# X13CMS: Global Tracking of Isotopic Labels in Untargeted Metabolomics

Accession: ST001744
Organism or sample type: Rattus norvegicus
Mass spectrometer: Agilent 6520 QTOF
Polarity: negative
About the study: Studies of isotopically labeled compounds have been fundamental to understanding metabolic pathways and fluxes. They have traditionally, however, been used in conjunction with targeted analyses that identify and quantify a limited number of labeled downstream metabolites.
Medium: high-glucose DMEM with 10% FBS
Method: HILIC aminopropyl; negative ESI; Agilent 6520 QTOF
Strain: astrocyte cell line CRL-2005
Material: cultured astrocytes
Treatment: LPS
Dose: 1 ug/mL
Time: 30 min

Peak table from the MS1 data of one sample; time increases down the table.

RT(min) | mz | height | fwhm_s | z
17.95 | 697.916 | 2.6e3 | 10 | -
17.95 | 832.437 | 2.5e3 | 28 | -
17.95 | 1381.883 | 2.5e3 | 11 | -
17.96 | 779.917 | 3.8e3 | 40 | -
17.96 | 1094.900 | 3.5e3 | 50 | 1
17.96 | 1001.883 | 3.2e3 | 35 | -
17.96 | 1164.888 | 2.6e3 | 22 | 1
17.98 | 445.984 | 1.2e4 | 163 | -
17.98 | 1007.939 | 3.3e3 | 9 | -
17.98 | 918.890 | 3.2e3 | 21 | -
17.99 | 263.011 | 8.1e3 | 217 | -
17.99 | 1052.904 | 4.8e3 | 59 | -
17.99 | 1066.942 | 3.6e3 | 16 | -
17.99 | 775.989 | 3.5e3 | 35 | -
17.99 | 1276.859 | 3.4e3 | 32 | 1
17.99 | 900.927 | 3.3e3 | 44 | -
17.99 | 941.923 | 3.2e3 | 42 | -
17.99 | 777.921 | 3.2e3 | 58 | -
17.99 | 820.420 | 2.9e3 | 38 | -
17.99 | 1182.927 | 2.8e3 | 8 | -
17.99 | 1240.903 | 2.6e3 | 8 | -
17.99 | 791.438 | 2.5e3 | 47 | 2
18.01 | 1013.895 | 3.3e3 | 48 | -
18.01 | 1082.885 | 3.0e3 | 31 | -
18.01 | 877.881 | 2.9e3 | 41 | -
18.01 | 1235.848 | 2.7e3 | 22 | 1
18.01 | 926.930 | 2.6e3 | 8 | -
18.01 | 1440.851 | 2.6e3 | 26 | -
18.01 | 1123.879 | 2.5e3 | 28 | -
18.02 | 363.982 | 1.2e4 | 112 | -
18.02 | 667.945 | 6.4e3 | 56 | -
18.02 | 842.944 | 4.2e3 | 7 | -
18.02 | 1206.899 | 3.4e3 | 10 | -
18.02 | 861.423 | 2.8e3 | 51 | -
18.02 | 1137.904 | 2.7e3 | 39 | -
18.02 | 1230.880 | 2.7e3 | 5 | -
18.02 | 1111.864 | 2.6e3 | 30 | -
18.02 | 978.940 | 2.5e3 | 6 | -
18.02 | 1265.866 | 2.5e3 | 8 | -
18.04 | 880.017 | 5.5e3 | 18 | -
18.04 | 930.901 | 4.1e3 | 61 | 1
18.04 | 798.989 | 3.5e3 | 11 | -
18.04 | 1206.874 | 3.3e3 | 12 | 1
18.04 | 1358.850 | 2.9e3 | 21 | -
18.04 | 1089.921 | 2.7e3 | 4 | -
18.04 | 997.941 | 2.7e3 | 45 | -
18.05 | 527.987 | 1.3e4 | 197 | -
18.05 | 888.904 | 8.4e3 | 71 | -
18.05 | 948.861 | 4.7e3 | 26 | -
18.05 | 1112.874 | 3.8e3 | 13 | 1
18.05 | 696.923 | 3.3e3 | 26 | -
18.05 | 1106.901 | 3.0e3 | 11 | -
18.05 | 1070.857 | 2.8e3 | 36 | -
18.05 | 974.897 | 2.6e3 | 25 | -
18.05 | 906.860 | 2.5e3 | 38 | -
18.07 | 890.901 | 9.1e3 | 68 | -
18.07 | 970.905 | 5.9e3 | 72 | -
18.07 | 737.912 | 4.2e3 | 57 | -
18.07 | 848.899 | 4.1e3 | 54 | -
18.07 | 732.948 | 2.7e3 | 14 | -
18.07 | 1032.852 | 2.7e3 | 33 | -
18.07 | 902.423 | 2.5e3 | 16 | -
18.09 | 778.922 | 5.1e3 | 62 | -
18.09 | 708.932 | 4.0e3 | 60 | -
18.09 | 1194.858 | 3.9e3 | 29 | -
18.09 | 849.899 | 3.8e3 | 53 | -
18.09 | 915.945 | 3.5e3 | 62 | -
18.09 | 1000.878 | 3.2e3 | 31 | -
18.09 | 896.953 | 2.9e3 | 7 | -
18.09 | 844.920 | 2.7e3 | 11 | -
18.09 | 1170.849 | 2.6e3 | 7 | -
18.09 | 977.925 | 2.6e3 | 8 | -
18.09 | 1164.866 | 2.5e3 | 19 | -
18.09 | 1177.880 | 2.5e3 | 10 | -
18.10 | 749.945 | 8.0e3 | 61 | -
18.10 | 972.900 | 7.1e3 | 65 | 1
18.10 | 492.986 | 5.4e3 | 204 | -
18.10 | 1053.904 | 4.2e3 | 68 | -
18.10 | 587.951 | 3.3e3 | 20 | -
18.12 | 808.901 | 1.2e4 | 66 | -
18.12 | 807.903 | 5.8e3 | 46 | -
18.12 | 819.917 | 4.7e3 | 68 | -
18.12 | 892.898 | 3.9e3 | 68 | -
18.12 | 767.895 | 3.7e3 | 39 | 1
18.12 | 1028.869 | 3.1e3 | 36 | -
18.12 | 834.944 | 3.1e3 | 69 | -
18.12 | 1252.846 | 2.7e3 | 9 | -
18.12 | 684.893 | 2.7e3 | 13 | -
18.12 | 831.444 | 2.6e3 | 31 | -
18.13 | 1054.902 | 5.7e3 | 74 | 1
18.13 | 889.905 | 5.2e3 | 49 | -
18.13 | 1112.856 | 4.1e3 | 36 | -
18.13 | 484.977 | 3.7e3 | 63 | -
18.13 | 924.948 | 2.8e3 | 9 | -
18.13 | 423.937 | 2.5e3 | 68 | -
18.15 | 1030.862 | 4.9e3 | 48 | -
18.15 | 447.982 | 4.8e3 | 37 | -
18.15 | 736.916 | 3.2e3 | 53 | -
18.15 | 1041.881 | 2.9e3 | 44 | -
18.15 | 953.926 | 2.8e3 | 8 | -
